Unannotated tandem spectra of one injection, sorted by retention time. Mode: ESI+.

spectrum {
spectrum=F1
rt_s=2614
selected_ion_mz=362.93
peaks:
73.32,25
108.79,24
141.66,20
158.96,100
159.00,27
226.95,80
295.25,24
360.16,28
361.27,26
363.29,55
}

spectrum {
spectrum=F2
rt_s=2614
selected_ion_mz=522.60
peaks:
167.13,13
260.58,13
261.16,10
270.32,12
271.11,12
298.35,11
417.18,13
511.81,12
520.29,13
522.59,100
}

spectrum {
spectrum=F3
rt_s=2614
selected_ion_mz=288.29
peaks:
106.09,20
148.98,26
163.99,18
177.28,21
218.16,19
219.19,20
237.02,19
270.16,20
288.15,19
288.29,100
}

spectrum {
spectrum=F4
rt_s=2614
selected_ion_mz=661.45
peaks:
105.73,30
138.43,21
306.27,23
409.24,24
628.86,22
641.67,22
659.29,22
659.40,26
659.58,32
661.44,100
}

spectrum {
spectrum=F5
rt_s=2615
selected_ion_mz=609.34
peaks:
157.08,17
329.23,16
431.23,16
497.00,17
576.90,19
579.38,17
585.36,16
607.40,39
609.33,100
609.41,44
}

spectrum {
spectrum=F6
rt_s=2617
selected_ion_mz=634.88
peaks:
158.97,77
159.97,32
226.96,100
240.96,31
310.30,32
362.93,85
363.93,37
430.91,47
502.94,31
632.81,39
}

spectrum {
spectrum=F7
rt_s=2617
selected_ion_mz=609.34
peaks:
226.02,55
226.95,69
255.24,40
410.17,42
420.79,40
477.37,40
593.24,45
607.34,42
607.69,40
609.35,100
}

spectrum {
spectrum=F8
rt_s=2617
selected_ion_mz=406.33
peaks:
123.12,45
143.99,49
150.10,57
273.14,44
292.13,55
390.02,46
395.24,57
403.76,55
406.29,51
406.33,100
}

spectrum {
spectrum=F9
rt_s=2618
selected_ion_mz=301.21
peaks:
82.10,33
115.69,36
155.05,32
211.13,41
226.56,36
231.06,33
243.07,42
299.05,39
299.22,32
301.21,100
}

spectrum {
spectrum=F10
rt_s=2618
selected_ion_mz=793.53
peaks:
437.18,26
576.95,22
708.40,28
726.88,21
745.09,22
749.41,22
790.52,23
791.49,32
793.53,100
793.64,23
}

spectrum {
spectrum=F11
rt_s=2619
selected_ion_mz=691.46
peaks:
141.09,40
149.03,50
226.94,47
554.86,45
555.41,45
687.81,51
689.50,52
689.51,48
691.46,100
691.56,42
}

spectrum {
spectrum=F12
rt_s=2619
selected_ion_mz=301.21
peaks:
98.58,27
178.52,38
212.24,37
235.13,34
283.18,35
294.89,40
298.31,31
299.15,62
301.17,27
301.21,100
}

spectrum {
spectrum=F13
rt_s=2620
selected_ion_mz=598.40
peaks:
164.99,41
229.00,44
276.53,51
474.36,44
496.27,40
595.46,38
596.32,42
596.39,52
596.44,100
598.40,100
}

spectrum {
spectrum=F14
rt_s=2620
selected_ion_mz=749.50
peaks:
112.08,26
226.95,23
314.14,35
378.24,24
381.37,22
396.89,23
581.27,27
733.46,31
747.42,44
749.50,100
}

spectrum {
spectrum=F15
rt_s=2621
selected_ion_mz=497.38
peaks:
158.96,30
158.98,29
226.95,67
236.47,28
459.20,28
494.56,100
495.57,80
497.33,47
497.38,69
497.41,80
}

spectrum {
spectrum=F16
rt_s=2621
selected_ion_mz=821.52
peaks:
256.96,18
341.20,16
469.37,17
788.49,18
818.57,22
818.88,18
819.04,20
819.50,23
821.53,100
821.60,31
}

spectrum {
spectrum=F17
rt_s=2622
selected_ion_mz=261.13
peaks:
52.06,30
133.00,27
169.05,24
176.11,20
194.95,27
203.14,21
222.15,23
231.19,21
261.13,100
261.19,23
}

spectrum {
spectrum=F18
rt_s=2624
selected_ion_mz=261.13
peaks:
49.00,28
101.14,24
169.07,29
179.00,22
195.13,22
197.08,29
246.13,36
247.91,25
261.13,100
261.19,27
}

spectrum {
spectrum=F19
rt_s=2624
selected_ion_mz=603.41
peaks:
517.36,28
525.50,29
534.47,28
567.33,27
599.86,27
600.73,31
601.46,38
601.57,27
603.41,100
603.46,61
}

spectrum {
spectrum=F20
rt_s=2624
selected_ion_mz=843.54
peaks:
141.53,17
227.11,31
338.10,16
365.31,18
437.19,17
841.01,16
841.06,25
841.57,21
843.47,20
843.53,100
}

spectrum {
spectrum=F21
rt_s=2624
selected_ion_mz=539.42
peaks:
149.04,59
241.03,66
270.98,65
292.19,60
424.40,62
522.56,64
537.42,79
539.42,100
539.47,66
539.80,64
}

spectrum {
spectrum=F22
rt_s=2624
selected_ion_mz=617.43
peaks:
177.13,15
420.49,15
579.22,17
614.47,18
615.31,100
615.45,36
617.28,25
617.36,16
617.44,43
617.59,22
}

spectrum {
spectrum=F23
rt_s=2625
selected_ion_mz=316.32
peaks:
144.99,21
147.08,25
158.15,26
162.23,19
187.92,19
190.90,18
208.10,19
298.31,20
314.19,28
316.32,100
}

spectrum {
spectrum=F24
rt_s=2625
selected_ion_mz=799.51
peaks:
447.34,43
449.36,41
540.08,30
764.93,33
797.04,38
797.52,55
797.63,35
799.38,30
799.52,100
799.66,37
}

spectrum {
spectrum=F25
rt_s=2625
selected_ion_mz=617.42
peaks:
221.19,17
549.64,16
581.38,22
611.87,16
614.89,18
615.32,100
615.38,35
615.45,21
617.29,42
617.43,67
}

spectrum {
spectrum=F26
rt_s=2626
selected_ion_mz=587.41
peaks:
127.11,20
284.28,23
311.21,20
391.25,20
584.45,20
584.54,22
585.38,31
587.41,100
587.51,46
587.57,20
}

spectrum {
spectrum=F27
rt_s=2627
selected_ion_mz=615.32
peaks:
195.09,16
262.13,16
302.17,18
506.94,17
507.32,16
612.48,21
612.89,16
613.45,21
615.32,100
615.47,22
}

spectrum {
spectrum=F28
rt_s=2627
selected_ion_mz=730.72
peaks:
373.51,11
374.32,16
376.35,100
376.40,17
377.35,25
544.66,10
602.47,11
727.46,15
728.94,12
730.81,12
}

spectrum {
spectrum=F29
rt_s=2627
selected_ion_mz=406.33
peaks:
129.99,51
145.42,60
260.69,66
339.15,49
363.26,63
367.27,53
391.80,55
403.37,53
404.36,53
406.32,100
}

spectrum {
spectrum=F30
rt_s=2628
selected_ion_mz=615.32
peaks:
141.09,19
441.54,21
472.39,22
612.31,29
612.42,22
613.25,24
613.33,29
613.36,32
613.40,19
615.32,100
}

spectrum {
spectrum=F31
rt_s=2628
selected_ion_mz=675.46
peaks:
146.12,19
183.14,19
534.33,19
606.39,19
620.37,19
673.33,71
673.46,28
673.53,21
675.35,19
675.46,100
}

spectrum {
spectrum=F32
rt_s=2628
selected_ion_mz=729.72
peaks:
284.90,14
306.94,12
374.33,12
376.35,100
376.70,14
377.27,15
377.35,33
603.86,12
672.53,13
727.46,17
}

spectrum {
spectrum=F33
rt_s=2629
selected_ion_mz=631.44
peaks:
214.15,19
257.27,21
301.22,30
375.22,19
598.43,21
606.39,25
609.17,20
628.40,27
628.45,38
631.44,100
}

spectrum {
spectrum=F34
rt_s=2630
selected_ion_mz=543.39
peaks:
149.04,41
270.24,28
391.30,26
415.27,27
511.35,27
540.42,38
541.01,30
541.44,50
543.39,100
543.43,47
}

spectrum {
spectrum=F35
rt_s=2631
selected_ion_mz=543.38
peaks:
149.05,45
169.04,56
212.99,28
290.14,32
296.25,29
525.43,33
540.71,32
540.85,33
541.45,32
543.38,100
}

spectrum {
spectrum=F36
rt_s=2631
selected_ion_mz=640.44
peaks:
161.13,46
427.21,43
437.18,36
474.22,33
579.34,43
606.39,40
637.62,33
638.46,43
640.43,100
640.53,34
}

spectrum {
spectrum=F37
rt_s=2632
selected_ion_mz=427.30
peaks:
82.57,31
120.50,29
133.05,42
149.05,97
150.05,30
167.06,48
226.96,52
359.33,28
385.23,31
427.31,100
}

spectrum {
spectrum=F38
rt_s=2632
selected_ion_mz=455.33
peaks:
247.08,39
270.22,47
354.37,64
355.38,56
453.30,44
453.40,53
453.44,59
455.27,100
455.31,42
455.34,91
}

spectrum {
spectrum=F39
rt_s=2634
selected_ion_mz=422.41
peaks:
116.88,5
141.09,6
149.05,15
167.06,6
216.93,6
354.37,100
354.42,11
355.38,26
356.37,11
385.24,6
}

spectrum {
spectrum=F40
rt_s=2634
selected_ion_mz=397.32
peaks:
258.96,12
259.22,13
351.15,13
354.37,100
354.44,22
355.37,17
379.31,21
394.35,17
397.29,17
397.32,26
}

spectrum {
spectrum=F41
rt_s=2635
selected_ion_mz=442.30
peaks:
97.11,100
144.14,78
232.14,94
272.17,80
403.30,83
405.15,91
435.77,89
439.35,83
440.36,89
442.29,76
}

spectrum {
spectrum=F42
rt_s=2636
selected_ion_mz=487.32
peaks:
189.20,52
421.34,44
445.30,45
480.35,46
480.59,52
485.34,100
485.41,67
487.10,43
487.33,99
487.36,75
}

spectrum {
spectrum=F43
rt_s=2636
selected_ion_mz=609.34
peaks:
209.13,13
236.13,14
451.24,16
470.79,16
545.38,15
573.34,13
574.35,14
576.39,13
576.86,13
609.34,100
}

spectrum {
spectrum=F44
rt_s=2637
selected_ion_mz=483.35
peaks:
213.15,28
256.29,32
282.23,29
413.36,28
413.40,34
418.05,30
444.28,29
481.26,100
483.32,33
483.36,35
}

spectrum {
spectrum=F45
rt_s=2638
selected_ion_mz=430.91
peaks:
150.05,29
151.09,20
158.96,23
214.99,20
226.95,100
243.12,21
342.02,25
428.31,18
429.32,24
431.18,23
}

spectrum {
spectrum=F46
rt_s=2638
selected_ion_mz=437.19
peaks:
109.05,45
162.05,43
301.21,47
368.39,100
369.21,51
387.68,42
435.27,39
437.18,60
437.23,67
437.29,42
}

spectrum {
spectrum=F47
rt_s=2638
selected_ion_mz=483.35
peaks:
351.41,51
355.30,53
359.30,48
436.36,53
441.30,51
481.25,93
481.32,55
481.36,53
483.25,76
483.34,100
}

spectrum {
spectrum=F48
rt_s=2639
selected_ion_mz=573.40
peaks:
221.17,21
227.20,35
437.18,32
437.25,19
438.17,21
451.42,21
541.81,21
571.42,38
573.40,100
573.45,28
}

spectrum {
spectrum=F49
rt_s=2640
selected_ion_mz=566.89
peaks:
158.96,29
159.50,32
226.95,100
294.94,40
362.93,54
430.91,64
497.38,40
534.34,29
564.64,31
565.27,33
}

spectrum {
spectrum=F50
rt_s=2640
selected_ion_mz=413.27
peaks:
257.12,29
260.06,29
327.26,38
351.72,40
385.24,30
411.24,28
411.30,40
411.38,40
413.28,100
413.31,48
}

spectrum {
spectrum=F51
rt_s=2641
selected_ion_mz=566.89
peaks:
158.96,100
171.71,34
213.14,28
226.95,43
294.94,44
297.25,30
362.93,67
430.92,69
498.38,42
499.20,29
}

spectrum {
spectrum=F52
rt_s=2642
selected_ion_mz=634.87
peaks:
226.95,100
250.18,32
339.58,22
362.93,32
430.91,63
498.90,33
520.64,23
598.91,23
632.42,24
634.87,35
}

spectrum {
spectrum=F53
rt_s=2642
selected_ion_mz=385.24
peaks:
50.73,32
155.14,27
179.04,35
236.67,30
338.34,50
367.33,30
383.14,29
383.27,98
385.24,100
385.28,32
}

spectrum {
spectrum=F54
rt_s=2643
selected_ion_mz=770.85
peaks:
158.96,69
226.95,100
298.97,30
437.18,29
498.90,69
576.86,31
635.36,32
727.01,29
767.47,44
770.51,38
}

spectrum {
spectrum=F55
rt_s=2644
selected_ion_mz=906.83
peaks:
226.95,100
275.05,39
283.27,73
294.94,64
382.11,42
429.33,51
430.90,56
770.87,55
903.56,48
904.81,47
}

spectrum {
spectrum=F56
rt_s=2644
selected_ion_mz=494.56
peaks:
87.77,29
216.15,32
226.47,29
226.95,94
301.21,30
353.22,33
475.41,56
487.58,32
494.36,43
494.57,100
}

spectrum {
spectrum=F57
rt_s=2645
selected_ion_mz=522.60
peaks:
217.14,13
270.24,23
270.32,13
349.28,13
388.90,16
423.29,14
519.37,16
522.29,17
522.39,26
522.60,100
}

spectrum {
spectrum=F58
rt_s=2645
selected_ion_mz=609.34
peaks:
107.04,25
226.95,38
258.28,19
284.27,18
427.07,19
548.80,19
607.08,20
607.44,23
609.36,100
609.41,32
}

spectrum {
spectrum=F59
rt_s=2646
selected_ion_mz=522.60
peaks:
67.23,11
220.13,10
270.28,10
354.39,10
363.31,10
504.42,16
520.42,11
520.44,14
522.38,14
522.60,100
}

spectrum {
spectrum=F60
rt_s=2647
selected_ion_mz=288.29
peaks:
122.10,26
200.91,30
219.17,51
220.99,29
221.17,26
245.62,28
254.64,32
275.04,27
277.05,29
288.29,100
}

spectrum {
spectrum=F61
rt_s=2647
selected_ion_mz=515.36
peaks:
141.91,27
164.14,29
311.01,29
347.32,32
376.35,26
512.33,27
513.32,56
515.35,88
515.37,36
515.39,100
}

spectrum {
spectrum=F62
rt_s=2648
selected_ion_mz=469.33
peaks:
242.19,37
265.96,46
379.33,37
380.32,39
380.35,37
426.15,37
466.53,38
467.28,39
467.32,100
469.32,40
}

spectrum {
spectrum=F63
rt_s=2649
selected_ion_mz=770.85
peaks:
158.97,22
226.95,100
302.22,13
362.94,13
430.92,22
466.16,12
498.90,15
566.89,16
600.37,14
768.46,13
}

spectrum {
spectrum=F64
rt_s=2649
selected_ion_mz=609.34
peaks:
129.99,39
132.99,42
286.23,41
331.19,36
459.30,34
576.39,33
606.39,73
606.47,34
609.34,100
609.45,35
}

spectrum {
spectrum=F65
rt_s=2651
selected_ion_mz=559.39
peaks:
128.95,23
232.14,28
245.15,22
444.89,23
514.25,25
556.35,22
557.35,28
557.45,30
559.03,28
559.38,100
}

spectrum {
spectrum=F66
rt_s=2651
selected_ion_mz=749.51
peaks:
226.95,41
228.20,29
235.17,31
240.12,31
371.17,27
521.18,31
533.20,31
747.46,37
747.50,29
749.50,100
}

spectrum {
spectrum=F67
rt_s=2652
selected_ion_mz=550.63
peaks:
121.06,7
145.96,8
161.08,8
485.38,9
518.98,8
529.64,8
548.31,12
548.36,8
548.62,10
550.63,100
}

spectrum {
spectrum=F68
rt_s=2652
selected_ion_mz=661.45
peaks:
226.95,14
312.89,9
579.33,16
615.44,11
617.81,11
658.39,10
658.47,17
659.43,19
661.45,100
661.52,14
}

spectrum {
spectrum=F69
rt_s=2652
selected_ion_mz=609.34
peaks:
226.95,31
312.74,27
378.25,28
551.22,31
605.90,32
606.37,28
606.41,40
607.41,60
607.52,35
609.34,100
}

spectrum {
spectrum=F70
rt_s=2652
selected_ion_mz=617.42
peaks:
141.08,20
152.07,19
181.10,18
265.97,22
422.72,20
530.31,20
571.40,19
614.42,21
615.32,69
617.42,100
}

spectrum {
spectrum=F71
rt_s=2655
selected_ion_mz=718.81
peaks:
362.92,48
368.39,29
447.92,29
454.75,29
457.28,31
670.81,34
696.79,43
715.40,31
716.43,38
718.81,100
}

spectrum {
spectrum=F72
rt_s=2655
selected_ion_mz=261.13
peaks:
123.10,14
172.09,27
188.81,14
246.13,18
256.62,12
259.12,25
261.13,100
}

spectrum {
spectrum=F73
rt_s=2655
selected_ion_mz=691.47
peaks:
147.12,55
158.97,61
226.95,88
282.22,53
354.37,100
673.23,63
689.50,64
689.77,49
691.46,83
691.80,53
}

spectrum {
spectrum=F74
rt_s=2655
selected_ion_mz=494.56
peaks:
168.62,25
198.22,23
220.94,22
226.95,37
257.17,23
288.92,23
362.95,26
457.93,23
494.57,100
494.62,22
}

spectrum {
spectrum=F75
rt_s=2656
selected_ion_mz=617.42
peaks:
263.13,14
463.20,21
580.90,14
609.43,15
614.72,17
615.32,28
615.43,21
615.47,18
617.43,100
617.52,23
}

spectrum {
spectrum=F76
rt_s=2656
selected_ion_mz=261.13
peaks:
90.84,24
144.05,22
149.00,22
167.09,20
197.21,23
197.65,20
213.03,21
233.22,26
246.09,19
261.13,100
}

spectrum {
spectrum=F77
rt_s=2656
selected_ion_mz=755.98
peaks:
195.37,45
197.98,47
257.19,46
324.69,46
402.34,52
414.87,47
720.51,48
752.49,100
753.53,56
755.99,90
}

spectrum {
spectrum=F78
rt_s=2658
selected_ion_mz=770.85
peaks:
158.97,41
226.95,100
297.16,26
362.93,51
430.91,34
431.92,36
498.90,36
566.88,61
634.87,44
767.46,39
}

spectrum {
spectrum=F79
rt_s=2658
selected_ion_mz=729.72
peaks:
226.95,11
237.87,11
376.36,100
377.36,21
628.38,11
658.44,11
688.94,11
727.45,23
729.53,11
729.72,17
}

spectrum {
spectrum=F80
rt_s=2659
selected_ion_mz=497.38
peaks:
226.95,100
242.28,22
336.28,22
362.93,49
475.41,22
494.57,71
495.39,23
495.57,55
497.34,23
497.38,62
}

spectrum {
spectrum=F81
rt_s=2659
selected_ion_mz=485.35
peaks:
130.07,22
130.16,57
319.30,22
348.35,22
385.24,21
448.23,21
482.31,31
483.31,23
483.40,25
485.35,100
}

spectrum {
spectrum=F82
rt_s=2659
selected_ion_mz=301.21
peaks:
94.17,85
146.75,74
179.45,70
205.44,87
212.24,69
226.11,76
239.10,93
285.16,83
299.21,78
301.13,100
}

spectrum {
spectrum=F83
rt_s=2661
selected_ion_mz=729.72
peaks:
120.99,10
232.67,9
315.27,10
376.35,100
377.35,30
378.36,15
380.38,11
639.53,11
661.51,9
729.52,12
}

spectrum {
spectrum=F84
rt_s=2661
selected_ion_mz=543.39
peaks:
167.06,17
404.27,18
439.00,22
496.26,18
500.36,18
540.32,20
541.28,19
541.46,20
543.32,24
543.38,100
}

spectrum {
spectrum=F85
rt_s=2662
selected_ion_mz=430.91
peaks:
109.10,13
158.97,23
226.81,14
226.95,100
226.98,15
294.93,21
343.28,13
362.93,16
429.26,13
429.32,28
}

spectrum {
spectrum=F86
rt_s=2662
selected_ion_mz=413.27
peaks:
143.36,45
151.01,35
347.16,38
357.27,36
376.35,61
411.29,62
411.33,70
413.27,100
413.31,35
413.35,71
}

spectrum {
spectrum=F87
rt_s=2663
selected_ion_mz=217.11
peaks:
66.65,41
68.30,39
72.91,37
96.09,45
172.03,40
173.12,42
178.11,41
185.04,43
215.15,46
217.10,100
}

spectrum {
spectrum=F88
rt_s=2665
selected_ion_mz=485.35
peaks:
130.13,25
247.89,25
272.83,22
338.35,22
445.99,23
479.87,22
483.23,26
483.36,49
483.43,24
485.35,100
}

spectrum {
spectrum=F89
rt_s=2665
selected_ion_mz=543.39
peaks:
135.00,82
226.95,45
271.24,46
473.11,64
474.73,45
485.33,46
540.34,45
540.69,50
540.83,59
543.38,100
}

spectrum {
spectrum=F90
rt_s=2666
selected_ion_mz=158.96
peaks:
79.24,37
112.06,100
113.06,26
114.03,26
121.38,32
139.07,38
143.08,28
144.08,35
146.09,26
157.08,32
}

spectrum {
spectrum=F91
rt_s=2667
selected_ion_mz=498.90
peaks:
158.97,60
226.95,100
227.95,28
319.41,15
362.93,19
418.31,14
434.88,15
484.43,21
496.40,14
497.38,49
}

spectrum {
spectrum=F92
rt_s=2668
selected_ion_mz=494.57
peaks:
158.96,17
183.18,17
210.12,19
218.19,17
226.95,48
270.31,16
362.93,22
426.32,19
426.38,20
494.56,100
}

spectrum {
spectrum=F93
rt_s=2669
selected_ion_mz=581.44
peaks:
135.00,22
197.08,23
226.96,22
231.12,22
512.33,23
534.38,21
578.88,38
579.33,25
581.44,100
581.57,37
}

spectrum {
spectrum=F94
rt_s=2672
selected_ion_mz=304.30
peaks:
91.05,11
126.73,10
126.97,13
173.14,11
193.34,15
212.24,10
245.11,10
262.15,10
289.21,12
304.30,100
}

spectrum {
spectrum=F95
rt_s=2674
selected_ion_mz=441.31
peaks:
167.07,13
184.77,17
193.05,15
194.09,18
231.22,14
231.72,17
372.15,14
376.36,26
406.22,15
441.31,100
}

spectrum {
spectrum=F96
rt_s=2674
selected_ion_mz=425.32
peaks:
108.45,9
127.15,8
149.04,22
158.96,10
304.31,9
312.38,9
354.37,100
355.38,48
356.38,19
425.33,11
}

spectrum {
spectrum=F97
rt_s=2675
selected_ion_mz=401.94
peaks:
265.96,20
284.26,19
312.36,28
354.37,100
355.38,55
355.43,20
385.17,18
399.30,24
400.28,18
400.38,31
}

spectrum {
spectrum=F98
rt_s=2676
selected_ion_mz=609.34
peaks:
132.99,47
362.95,48
370.45,47
418.24,46
576.40,50
580.40,52
585.03,60
607.42,79
607.46,65
609.34,100
}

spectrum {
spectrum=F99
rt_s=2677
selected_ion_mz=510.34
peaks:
108.71,19
157.09,22
162.94,20
307.17,19
351.13,20
376.35,21
508.33,19
508.36,22
508.58,24
510.35,100
}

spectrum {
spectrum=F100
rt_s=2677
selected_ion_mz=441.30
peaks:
45.13,25
88.12,27
170.96,26
179.64,29
231.21,29
263.60,31
290.27,26
371.35,26
388.44,34
441.31,100
}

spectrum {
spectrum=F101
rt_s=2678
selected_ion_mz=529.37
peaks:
141.08,44
197.13,50
226.95,62
329.25,52
459.93,49
476.81,44
526.32,63
526.83,78
527.44,50
529.37,100
}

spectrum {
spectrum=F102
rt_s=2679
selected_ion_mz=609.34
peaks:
78.12,19
184.98,21
233.06,18
497.38,19
510.35,21
606.40,26
607.33,20
607.36,20
609.34,100
609.53,25
}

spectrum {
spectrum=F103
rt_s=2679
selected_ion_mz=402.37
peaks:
129.99,18
226.95,27
333.19,18
345.06,18
354.37,79
355.37,100
385.32,18
402.31,21
402.37,31
402.77,19
}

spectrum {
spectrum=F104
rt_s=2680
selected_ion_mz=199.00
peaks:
125.12,23
130.97,24
134.00,34
136.13,23
148.95,23
148.98,45
158.97,30
199.00,100
199.02,23
199.12,55
}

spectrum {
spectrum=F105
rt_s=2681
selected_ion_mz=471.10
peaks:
81.46,29
122.09,34
158.97,30
172.11,57
226.95,41
265.97,34
329.14,33
469.32,31
471.10,51
471.35,100
}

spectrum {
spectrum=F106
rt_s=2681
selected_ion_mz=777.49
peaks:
226.95,24
369.20,22
425.39,21
466.18,29
641.15,21
643.64,21
666.88,23
773.55,26
775.47,21
777.50,100
}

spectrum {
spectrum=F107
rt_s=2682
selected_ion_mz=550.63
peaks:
90.54,21
270.26,17
402.64,18
414.27,19
425.33,17
429.11,16
483.34,17
548.37,17
548.67,20
550.63,100
}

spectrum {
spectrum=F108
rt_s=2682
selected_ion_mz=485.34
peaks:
130.16,86
282.00,83
358.21,66
377.29,77
450.75,82
482.25,68
482.36,80
485.34,100
485.40,79
485.42,69
}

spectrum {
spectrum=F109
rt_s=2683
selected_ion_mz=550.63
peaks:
128.96,12
137.62,11
281.93,17
529.33,14
530.67,12
547.43,12
548.40,16
548.47,11
549.08,12
550.63,100
}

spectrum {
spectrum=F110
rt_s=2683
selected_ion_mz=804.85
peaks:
226.95,71
335.31,35
362.93,100
430.90,33
430.93,38
498.92,52
579.33,34
756.96,32
768.49,34
804.50,44
}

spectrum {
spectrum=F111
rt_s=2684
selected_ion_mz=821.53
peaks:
158.96,83
216.92,47
226.95,92
299.92,45
411.12,69
463.23,46
596.35,51
687.76,47
767.78,54
821.53,100
}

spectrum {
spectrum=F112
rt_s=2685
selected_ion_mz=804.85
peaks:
158.96,45
226.96,100
266.00,32
354.35,32
362.92,39
430.91,70
634.89,59
744.47,32
804.52,32
804.62,38
}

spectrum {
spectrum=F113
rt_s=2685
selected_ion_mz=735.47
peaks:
158.96,69
160.97,50
226.95,100
355.38,35
378.38,44
381.29,47
396.29,34
733.80,42
733.95,48
735.48,86
}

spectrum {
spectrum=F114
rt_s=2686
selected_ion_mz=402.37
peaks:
129.99,42
132.99,22
142.20,23
198.00,21
199.28,22
265.97,22
354.37,100
361.38,21
387.27,23
402.37,33
}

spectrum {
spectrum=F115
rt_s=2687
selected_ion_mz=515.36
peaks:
158.68,29
158.96,36
223.11,24
226.95,24
243.94,30
347.26,26
381.28,32
385.12,25
449.26,26
515.35,100
}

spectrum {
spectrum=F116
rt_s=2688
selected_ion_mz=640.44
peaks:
226.95,100
362.92,95
475.20,40
498.41,41
593.36,53
614.69,45
619.71,39
637.42,40
638.07,42
640.43,76
}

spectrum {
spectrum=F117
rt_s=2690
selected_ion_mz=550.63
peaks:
129.99,13
195.10,11
198.12,17
219.06,12
362.92,11
401.99,10
412.86,10
439.23,11
550.37,11
550.63,100
}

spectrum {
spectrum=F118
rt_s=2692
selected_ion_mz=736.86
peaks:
226.95,100
362.93,91
377.35,34
380.39,30
381.29,40
430.91,46
733.46,35
734.47,43
736.47,78
736.51,42
}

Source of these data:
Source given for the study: mouse
MS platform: maXis
Study: Autism MIA mouse model 20140808
